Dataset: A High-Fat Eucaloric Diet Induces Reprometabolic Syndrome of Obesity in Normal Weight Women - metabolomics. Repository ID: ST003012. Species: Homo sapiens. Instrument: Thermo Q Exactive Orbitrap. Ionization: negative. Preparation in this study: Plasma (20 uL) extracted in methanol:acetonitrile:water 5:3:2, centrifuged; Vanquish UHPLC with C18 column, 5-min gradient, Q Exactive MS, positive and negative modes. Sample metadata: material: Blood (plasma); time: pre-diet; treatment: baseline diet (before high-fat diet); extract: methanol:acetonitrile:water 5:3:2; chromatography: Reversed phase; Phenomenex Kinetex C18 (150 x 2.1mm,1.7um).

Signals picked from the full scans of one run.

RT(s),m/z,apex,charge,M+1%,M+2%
214,223.073,6.2e5,-,-,-
214,94.003,5.9e5,-,-,-
214,226.084,5.7e5,-,-,-
214,187.062,5.4e5,-,-,-
214,173.057,5.1e5,-,-,-
214,264.100,5.0e5,-,-,-
214,238.085,4.9e5,-,-,-
214,65.997,4.7e5,-,-,-
214,229.084,4.3e5,-,-,-
214,278.116,4.1e5,-,-,-
214,279.111,4.0e5,-,-,-
215,83.024,1.1e7,-,-,-
217,122.035,2.8e6,1,6,-
217,90.008,2.7e6,-,-,-
217,99.019,2.2e6,-,-,-
217,108.019,2.1e6,1,5,-
217,120.019,1.6e6,1,6,-
217,93.008,1.5e6,-,-,-
217,104.024,1.1e6,-,-,-
217,107.024,1.0e6,-,-,-
217,161.046,1.0e6,-,-,-
217,66.008,8.1e5,-,-,-
217,97.003,8.1e5,-,-,-
217,111.019,5.8e5,-,-,-
217,138.030,5.0e5,-,-,-
217,150.030,4.8e5,-,-,-
217,89.013,4.9e5,-,-,-
218,106.036,5.1e5,-,-,-
219,117.019,1.1e6,-,-,-
219,141.020,8.3e5,-,-,-
219,144.019,4.2e5,-,-,-
220,106.040,8.5e7,-,-,-
220,83.024,1.3e7,-,-,-
220,65.013,1.3e6,-,-,-
221,158.938,3.3e6,-,-,-
221,135.030,8.8e5,-,-,-
221,165.041,3.8e5,-,-,-
223,147.030,2.6e6,-,-,-
223,124.014,1.9e6,-,-,-
223,159.030,9.2e5,-,-,-
223,143.035,8.6e5,-,-,-
223,118.003,8.1e5,-,-,-
223,170.046,8.0e5,-,-,-
223,174.041,7.2e5,-,-,-
223,132.019,6.7e5,-,-,-
223,163.025,6.5e5,-,-,-
223,145.014,6.4e5,-,-,-
223,123.030,5.8e5,-,-,-
223,186.041,5.2e5,-,-,-
223,133.014,5.1e5,-,-,-
223,119.024,4.5e5,-,-,-
223,156.031,4.4e5,-,-,-
223,200.057,4.2e5,-,-,-
224,99.924,4.9e5,-,-,-
225,116.927,6.5e7,1,0,3
225,117.927,7.5e6,1,8,1
225,114.933,3.3e6,-,-,-
225,159.938,4.1e5,-,-,-
225,790.540,3.5e6,1,51,17
225,766.540,1.8e6,1,45,-
225,774.545,1.4e6,1,44,20
225,726.545,1.2e6,1,45,13
225,748.530,1.0e6,1,52,21
225,346.993,4.6e5,-,-,-
225,110.035,1.6e6,-,-,-
227,519.391,1.3e6,1,35,7
227,160.935,4.3e5,-,-,-
227,112.984,6.3e6,1,2,-
227,184.915,5.8e5,-,-,-
227,91.002,4.3e5,-,-,-
227,802.561,4.1e5,1,46,-
227,285.083,4.1e5,-,-,-
227,248.961,4.1e5,-,-,-
227,180.972,4.1e5,-,-,-
228,100.932,2.5e6,-,-,-
228,128.034,2.4e6,-,-,-
228,343.995,1.8e6,1,11,-
228,144.922,1.4e6,-,-,-
228,566.347,8.7e5,1,28,-
228,115.919,7.7e5,-,-,-
228,87.007,5.9e5,-,-,-
228,127.000,3.0e6,1,3,-
229,88.003,7.7e5,-,-,-
229,141.016,3.9e6,1,4,-
229,834.530,1.7e6,1,50,-
229,158.938,2.4e6,1,3,-
229,119.034,4.7e5,-,-,-
229,602.347,4.3e5,1,38,-
230,194.905,3.7e6,-,-,-
230,582.379,9.6e5,1,31,6
230,568.363,9.4e5,-,-,-
230,580.363,7.4e5,1,36,-
230,135.970,6.7e5,-,-,-
230,195.905,6.0e5,1,7,-
230,173.104,1.0e6,1,7,-
230,235.974,9.0e5,1,7,-
230,145.097,5.3e5,1,7,-
230,500.279,4.3e5,1,29,-
230,221.958,4.1e5,-,-,-
230,121.028,1.2e6,1,10,-
